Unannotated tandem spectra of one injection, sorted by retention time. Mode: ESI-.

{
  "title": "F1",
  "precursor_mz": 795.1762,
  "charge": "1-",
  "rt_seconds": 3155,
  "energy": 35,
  "mz_array": [752.3064, 751.2538, 777.3320, 633.6852, 691.5540, 619.5759, 736.3458, 778.4496, 651.4512, 379.1176],
  "intensity_array": [100, 67, 14, 7, 7, 6, 6, 5, 5, 5]
}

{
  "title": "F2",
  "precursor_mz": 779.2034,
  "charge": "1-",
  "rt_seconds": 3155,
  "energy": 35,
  "mz_array": [735.0437, 691.1450, 717.1202, 617.3347, 635.3254, 603.5102, 761.3269],
  "intensity_array": [100, 97, 26, 12, 8, 2, 2]
}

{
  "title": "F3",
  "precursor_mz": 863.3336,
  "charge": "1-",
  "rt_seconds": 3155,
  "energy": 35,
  "mz_array": [545.2537, 845.3396, 563.2113, 269.1902, 593.5223, 299.2695, 317.3499, 819.4075],
  "intensity_array": [100, 85, 42, 21, 5, 5, 4, 3]
}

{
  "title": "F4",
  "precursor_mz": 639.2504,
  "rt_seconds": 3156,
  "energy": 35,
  "mz_array": [463.1747, 477.2968, 301.1196, 315.1405, 621.2612, 300.0784, 323.1575, 595.3072],
  "intensity_array": [100, 18, 16, 12, 7, 4, 4, 2]
}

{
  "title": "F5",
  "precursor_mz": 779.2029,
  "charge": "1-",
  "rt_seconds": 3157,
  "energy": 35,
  "mz_array": [735.1188, 691.1152, 717.1003, 617.2936, 635.2536, 760.3415, 761.3556],
  "intensity_array": [100, 83, 24, 11, 7, 2, 2]
}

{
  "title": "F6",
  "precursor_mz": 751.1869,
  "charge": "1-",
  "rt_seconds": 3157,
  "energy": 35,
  "mz_array": [587.2636, 605.2469],
  "intensity_array": [100, 13]
}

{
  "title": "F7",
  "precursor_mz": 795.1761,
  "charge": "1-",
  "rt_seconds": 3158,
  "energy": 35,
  "mz_array": [752.2995, 753.2974, 778.3265, 645.3160, 779.3042, 765.1335, 587.4014, 701.3489, 621.5366, 711.4094],
  "intensity_array": [100, 79, 10, 10, 9, 8, 8, 7, 7, 6]
}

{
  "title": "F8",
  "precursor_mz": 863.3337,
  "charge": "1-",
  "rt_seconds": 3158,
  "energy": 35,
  "mz_array": [545.2347, 845.3506, 563.2378, 269.1870, 593.3904, 819.4041, 317.2120, 299.3000, 817.1783],
  "intensity_array": [100, 81, 44, 24, 7, 6, 4, 3, 2]
}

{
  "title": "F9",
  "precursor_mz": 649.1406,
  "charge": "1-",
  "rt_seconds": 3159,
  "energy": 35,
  "mz_array": [473.4199, 605.1696, 589.2742, 631.2969, 313.2341, 607.1997, 617.3824, 455.1467, 561.1341, 573.3131],
  "intensity_array": [100, 38, 32, 29, 26, 16, 14, 6, 5, 5]
}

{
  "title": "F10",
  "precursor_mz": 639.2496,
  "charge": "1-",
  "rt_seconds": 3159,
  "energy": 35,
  "mz_array": [463.1362, 477.3100, 301.1123, 621.4000, 315.2606, 300.0621, 595.4095, 603.2811, 323.1913, 579.4612],
  "intensity_array": [100, 26, 16, 16, 12, 7, 7, 6, 5, 4]
}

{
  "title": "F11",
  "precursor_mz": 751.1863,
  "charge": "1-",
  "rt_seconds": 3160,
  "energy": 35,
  "mz_array": [587.2789, 605.3102],
  "intensity_array": [100, 12]
}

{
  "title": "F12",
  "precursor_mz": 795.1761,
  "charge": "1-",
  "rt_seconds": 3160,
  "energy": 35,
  "mz_array": [753.3167, 752.2527, 765.0961, 779.4022, 778.3115, 571.6843, 620.4072, 751.5687, 706.2725, 621.2601],
  "intensity_array": [100, 95, 27, 15, 14, 8, 8, 8, 8, 8]
}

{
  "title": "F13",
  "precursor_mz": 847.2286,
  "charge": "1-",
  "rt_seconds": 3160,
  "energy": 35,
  "mz_array": [803.2876, 804.3797],
  "intensity_array": [100, 8]
}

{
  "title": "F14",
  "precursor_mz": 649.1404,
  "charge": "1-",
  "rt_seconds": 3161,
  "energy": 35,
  "mz_array": [473.3663, 631.4022, 313.3126, 589.3006, 617.2953, 573.4358, 455.4230, 605.4068, 607.0865, 587.4269],
  "intensity_array": [100, 22, 15, 10, 8, 7, 6, 6, 6, 5]
}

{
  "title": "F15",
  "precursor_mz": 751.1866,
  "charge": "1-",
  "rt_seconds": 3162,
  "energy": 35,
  "mz_array": [587.2199, 605.2943],
  "intensity_array": [100, 13]
}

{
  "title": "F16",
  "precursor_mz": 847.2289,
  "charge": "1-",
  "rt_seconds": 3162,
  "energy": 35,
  "mz_array": [803.2698, 804.2531],
  "intensity_array": [100, 12]
}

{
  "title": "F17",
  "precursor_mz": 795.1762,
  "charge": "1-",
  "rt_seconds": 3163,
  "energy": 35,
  "mz_array": [753.1999, 752.4664, 779.2239, 765.1362, 778.3034, 775.3925, 675.2452, 621.4649, 734.5906, 503.1814],
  "intensity_array": [100, 37, 21, 13, 13, 11, 11, 9, 7, 6]
}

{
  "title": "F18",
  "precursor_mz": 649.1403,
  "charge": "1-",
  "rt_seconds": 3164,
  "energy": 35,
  "mz_array": [473.4606, 631.3823, 589.4173, 605.3776, 313.1633, 617.3171, 455.3275, 587.5396, 573.3922, 613.3876],
  "intensity_array": [100, 23, 8, 7, 6, 6, 5, 4, 3, 3]
}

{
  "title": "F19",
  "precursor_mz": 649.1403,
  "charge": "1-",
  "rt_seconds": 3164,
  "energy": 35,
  "mz_array": [473.3794, 474.4426, 631.3415, 589.5582, 632.4080, 617.2020, 455.3899, 605.3912, 618.2397, 587.5955],
  "intensity_array": [100, 30, 15, 9, 7, 6, 6, 6, 5, 4]
}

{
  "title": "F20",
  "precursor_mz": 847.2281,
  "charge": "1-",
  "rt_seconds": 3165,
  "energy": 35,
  "mz_array": [803.3204, 804.3973],
  "intensity_array": [100, 8]
}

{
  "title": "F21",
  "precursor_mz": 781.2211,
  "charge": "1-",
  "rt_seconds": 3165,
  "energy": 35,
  "mz_array": [737.1636, 587.3500, 739.2352, 693.2755, 721.3951, 545.2751, 637.2690, 692.1954, 617.3482, 605.2849],
  "intensity_array": [100, 73, 34, 20, 10, 5, 3, 3, 3, 3]
}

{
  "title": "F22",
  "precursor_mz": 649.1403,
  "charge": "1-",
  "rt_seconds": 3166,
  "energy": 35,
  "mz_array": [473.3773, 474.3676, 631.3631, 589.3350, 455.4449, 632.3983, 617.2743, 561.2918, 605.4222, 587.4048],
  "intensity_array": [100, 20, 15, 8, 7, 6, 6, 5, 3, 3]
}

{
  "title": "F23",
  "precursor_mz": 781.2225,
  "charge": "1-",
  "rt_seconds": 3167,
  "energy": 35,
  "mz_array": [737.2421, 587.2450, 739.2043, 693.2770, 736.6295, 721.3091, 545.2908, 719.2791, 605.3029, 617.2950],
  "intensity_array": [100, 87, 46, 19, 13, 11, 7, 4, 4, 4]
}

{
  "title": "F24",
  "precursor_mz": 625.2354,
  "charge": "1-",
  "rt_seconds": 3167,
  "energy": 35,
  "mz_array": [481.3489, 523.3854, 563.3362, 449.4268, 607.4025, 269.1592, 287.1470, 479.3876, 259.1804, 565.4369],
  "intensity_array": [100, 52, 18, 16, 4, 4, 3, 3, 3, 3]
}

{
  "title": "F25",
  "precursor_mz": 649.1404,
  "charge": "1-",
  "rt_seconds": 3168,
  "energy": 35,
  "mz_array": [473.3870, 474.4629, 631.3278, 632.4037, 587.3848, 617.2095, 455.4294, 589.4398, 605.2121, 618.6466],
  "intensity_array": [100, 20, 14, 7, 6, 5, 4, 4, 4, 4]
}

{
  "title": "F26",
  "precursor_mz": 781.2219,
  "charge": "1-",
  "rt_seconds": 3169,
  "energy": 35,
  "mz_array": [587.3181, 737.2395, 739.2883, 693.2710, 721.3459, 736.5142, 545.3295, 605.4351, 692.0502, 617.2993],
  "intensity_array": [100, 81, 52, 16, 14, 14, 6, 5, 4, 4]
}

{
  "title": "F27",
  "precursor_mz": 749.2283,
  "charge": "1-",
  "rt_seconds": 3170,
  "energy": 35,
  "mz_array": [299.0754, 593.2446, 284.0291, 575.2897, 561.1804, 449.3171, 579.2018, 473.1584, 705.3578, 441.1389],
  "intensity_array": [100, 56, 42, 39, 18, 11, 10, 7, 7, 7]
}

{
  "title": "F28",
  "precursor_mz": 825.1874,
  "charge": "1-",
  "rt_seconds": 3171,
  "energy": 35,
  "mz_array": [781.3199, 780.4464, 807.3967, 771.3476, 563.1458, 792.4050, 763.4525, 793.2051, 545.2499, 491.0620],
  "intensity_array": [100, 52, 43, 30, 27, 24, 24, 23, 22, 19]
}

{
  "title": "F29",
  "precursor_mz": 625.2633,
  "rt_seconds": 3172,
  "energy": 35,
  "mz_array": [481.3179, 523.2966, 563.3846, 581.4029, 449.3792, 537.3159],
  "intensity_array": [100, 59, 12, 6, 6, 6]
}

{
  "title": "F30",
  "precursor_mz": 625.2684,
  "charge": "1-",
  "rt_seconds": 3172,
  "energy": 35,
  "mz_array": [481.3654, 523.2941, 563.3829, 449.4208],
  "intensity_array": [100, 60, 12, 7]
}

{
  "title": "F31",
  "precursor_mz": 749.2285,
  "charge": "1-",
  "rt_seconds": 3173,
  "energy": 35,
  "mz_array": [299.0800, 593.1841, 284.0401, 575.2632, 561.1967, 705.1204, 449.3622, 579.2436, 441.1917, 473.1923],
  "intensity_array": [100, 59, 44, 37, 20, 13, 11, 7, 6, 6]
}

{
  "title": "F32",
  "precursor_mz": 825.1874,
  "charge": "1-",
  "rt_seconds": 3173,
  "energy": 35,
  "mz_array": [781.1606, 807.5620, 545.3001, 563.3294, 780.2293, 795.4072, 777.2853, 793.1720, 737.7514, 779.0384],
  "intensity_array": [100, 38, 27, 25, 20, 16, 13, 11, 11, 10]
}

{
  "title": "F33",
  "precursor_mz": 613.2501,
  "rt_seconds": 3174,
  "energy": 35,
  "mz_array": [595.4500, 594.3836, 424.3129, 450.4583, 569.4692, 553.2293, 481.4804, 399.4474, 468.4451, 407.4897],
  "intensity_array": [100, 59, 50, 44, 40, 38, 34, 29, 29, 28]
}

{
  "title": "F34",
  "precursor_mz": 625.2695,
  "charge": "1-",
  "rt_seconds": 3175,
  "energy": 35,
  "mz_array": [481.3777, 523.3148, 563.3695, 449.3368, 581.4426],
  "intensity_array": [100, 52, 13, 5, 4]
}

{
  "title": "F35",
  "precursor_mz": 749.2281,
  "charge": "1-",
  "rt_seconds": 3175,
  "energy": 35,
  "mz_array": [299.1207, 593.2853, 284.0909, 575.2628, 561.2953, 449.2667, 705.1851, 579.3022, 473.2314, 441.2491],
  "intensity_array": [100, 58, 47, 40, 21, 14, 9, 9, 7, 6]
}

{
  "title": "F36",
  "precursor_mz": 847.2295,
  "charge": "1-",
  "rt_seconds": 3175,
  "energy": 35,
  "mz_array": [803.2529],
  "intensity_array": [100]
}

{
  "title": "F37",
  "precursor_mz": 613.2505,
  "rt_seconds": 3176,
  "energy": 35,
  "mz_array": [433.2161, 595.4811, 569.4269, 594.4741, 437.4722, 582.0531, 552.8035, 551.8943, 553.4171, 454.5070],
  "intensity_array": [100, 70, 63, 47, 40, 36, 35, 34, 32, 29]
}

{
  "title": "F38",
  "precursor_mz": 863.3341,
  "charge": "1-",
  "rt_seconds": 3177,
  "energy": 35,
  "mz_array": [545.2262, 845.3408, 563.2427, 269.0391, 593.3459, 317.2342, 299.2364],
  "intensity_array": [100, 84, 38, 19, 5, 4, 3]
}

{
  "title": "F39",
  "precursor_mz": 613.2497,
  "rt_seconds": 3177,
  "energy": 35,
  "mz_array": [594.5270, 569.3408, 433.3530, 595.3763, 467.7946, 408.4862, 525.4648, 510.8853, 394.3124, 568.5538],
  "intensity_array": [100, 89, 83, 81, 63, 38, 30, 27, 26, 25]
}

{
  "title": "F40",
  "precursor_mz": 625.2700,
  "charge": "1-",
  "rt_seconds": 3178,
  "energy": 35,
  "mz_array": [481.3409, 523.3239, 482.4509, 524.3652, 563.3406, 449.3992, 564.3721],
  "intensity_array": [100, 49, 20, 14, 11, 4, 4]
}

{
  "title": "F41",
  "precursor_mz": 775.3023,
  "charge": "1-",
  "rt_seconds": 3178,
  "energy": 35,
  "mz_array": [731.3643],
  "intensity_array": [100]
}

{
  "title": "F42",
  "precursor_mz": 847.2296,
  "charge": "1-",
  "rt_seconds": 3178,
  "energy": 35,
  "mz_array": [803.3994, 802.7209, 829.2900],
  "intensity_array": [100, 9, 5]
}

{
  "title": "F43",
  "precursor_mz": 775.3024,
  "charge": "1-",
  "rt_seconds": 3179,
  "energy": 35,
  "mz_array": [731.3680],
  "intensity_array": [100]
}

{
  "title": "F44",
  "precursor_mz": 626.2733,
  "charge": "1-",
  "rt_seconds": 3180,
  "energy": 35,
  "mz_array": [481.3068, 523.3135, 482.2788, 524.4225, 563.3144, 564.3630, 449.3228],
  "intensity_array": [100, 53, 27, 14, 11, 4, 4]
}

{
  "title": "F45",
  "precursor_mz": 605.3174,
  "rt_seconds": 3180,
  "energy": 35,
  "mz_array": [269.0363, 563.2426, 473.2045, 545.1816, 311.1713, 443.2542, 270.1247, 474.2445, 587.4413, 564.1605],
  "intensity_array": [100, 54, 30, 26, 6, 6, 5, 3, 3, 2]
}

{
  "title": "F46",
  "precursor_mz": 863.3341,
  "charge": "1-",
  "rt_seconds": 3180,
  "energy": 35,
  "mz_array": [845.3718, 545.2269, 846.3398, 563.2548, 546.2700, 269.1087, 564.2615, 593.4404, 317.3446, 299.2216],
  "intensity_array": [100, 95, 45, 38, 30, 22, 8, 7, 4, 4]
}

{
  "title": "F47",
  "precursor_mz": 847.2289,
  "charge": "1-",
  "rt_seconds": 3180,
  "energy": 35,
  "mz_array": [803.2838, 829.4635, 800.4239, 545.3137, 828.3779, 824.7065],
  "intensity_array": [100, 6, 4, 3, 2, 2]
}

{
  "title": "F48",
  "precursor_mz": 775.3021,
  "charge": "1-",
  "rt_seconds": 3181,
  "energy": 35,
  "mz_array": [731.3624],
  "intensity_array": [100]
}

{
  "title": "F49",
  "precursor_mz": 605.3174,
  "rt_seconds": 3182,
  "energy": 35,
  "mz_array": [269.0558, 563.2135, 473.2060, 545.2263, 311.1735, 270.1745, 443.1357, 564.2809, 455.2160],
  "intensity_array": [100, 63, 29, 28, 5, 4, 4, 3, 2]
}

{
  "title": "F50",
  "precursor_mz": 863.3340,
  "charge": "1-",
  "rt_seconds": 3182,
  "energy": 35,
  "mz_array": [845.3787, 545.2217, 846.4579, 563.2173, 546.2169, 269.1042, 564.3627, 593.3792, 299.2964, 317.2637],
  "intensity_array": [100, 92, 40, 30, 28, 21, 10, 6, 4, 3]
}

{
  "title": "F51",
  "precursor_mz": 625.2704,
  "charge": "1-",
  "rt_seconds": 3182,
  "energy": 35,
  "mz_array": [481.3751, 523.3104, 482.4322, 524.3263, 563.3459, 564.4706, 449.4434],
  "intensity_array": [100, 50, 21, 16, 10, 3, 3]
}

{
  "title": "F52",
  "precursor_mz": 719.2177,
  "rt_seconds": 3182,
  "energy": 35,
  "mz_array": [545.2379, 563.2518, 269.1402, 674.5550, 449.3151, 696.2432, 599.1920, 701.4626, 431.2503],
  "intensity_array": [100, 42, 31, 20, 6, 5, 3, 3, 2]
}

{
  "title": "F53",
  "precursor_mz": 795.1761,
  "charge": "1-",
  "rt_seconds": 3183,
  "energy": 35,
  "mz_array": [751.1909, 777.3725, 763.3835, 651.5663, 618.7950, 747.1846, 776.4087, 705.2446, 618.0359, 695.3453],
  "intensity_array": [100, 19, 13, 10, 8, 8, 7, 7, 7, 7]
}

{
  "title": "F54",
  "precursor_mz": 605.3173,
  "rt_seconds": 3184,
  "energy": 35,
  "mz_array": [269.0481, 563.2763, 473.1855, 545.1796, 443.1516, 311.1732, 270.1350, 587.3799],
  "intensity_array": [100, 54, 30, 29, 6, 4, 3, 2]
}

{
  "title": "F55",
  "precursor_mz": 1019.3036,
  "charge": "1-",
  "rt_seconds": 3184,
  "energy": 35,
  "mz_array": [975.3104, 1001.0833, 303.2923, 651.5709, 945.1272, 957.6941, 653.3735, 777.4615, 935.1587, 986.3033],
  "intensity_array": [100, 45, 29, 25, 25, 24, 23, 19, 16, 16]
}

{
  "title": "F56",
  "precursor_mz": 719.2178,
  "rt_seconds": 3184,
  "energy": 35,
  "mz_array": [545.2045, 563.2440, 269.0947, 674.6336, 696.4659, 449.2623, 701.5194, 675.3187, 599.2389],
  "intensity_array": [100, 46, 33, 29, 7, 5, 4, 3, 2]
}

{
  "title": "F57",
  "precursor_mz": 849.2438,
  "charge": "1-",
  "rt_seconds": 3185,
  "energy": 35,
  "mz_array": [805.3040, 804.4490, 653.2126, 831.2449, 830.5618],
  "intensity_array": [100, 29, 5, 4, 3]
}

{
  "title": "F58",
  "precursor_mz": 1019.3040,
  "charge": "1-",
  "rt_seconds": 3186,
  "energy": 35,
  "mz_array": [975.3170, 1001.5044, 665.4034, 875.8002, 731.2131, 983.6897, 847.4600, 575.2307, 564.3604, 795.2123],
  "intensity_array": [100, 26, 19, 16, 15, 10, 10, 10, 10, 10]
}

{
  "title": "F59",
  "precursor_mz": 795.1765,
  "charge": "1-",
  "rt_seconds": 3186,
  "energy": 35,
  "mz_array": [751.3525, 777.3197, 651.6284, 750.2220, 733.0447, 619.2838, 650.4915, 775.9616, 563.2136, 762.6995],
  "intensity_array": [100, 20, 16, 14, 13, 12, 10, 10, 9, 9]
}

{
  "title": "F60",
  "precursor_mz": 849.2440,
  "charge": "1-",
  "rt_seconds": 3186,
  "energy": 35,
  "mz_array": [805.2928, 804.2287, 831.5649, 653.4119],
  "intensity_array": [100, 20, 3, 3]
}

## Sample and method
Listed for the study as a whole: Petroselinum crispum, blank sample
Instrument: LTQ-FT (Thermo Fisher Scientific)
Sample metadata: treatment: cultivation shelf grown, 15N labeled; organism: Petroselinum crispum; tissue: shoot
Data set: LC-MS analysis of parsley
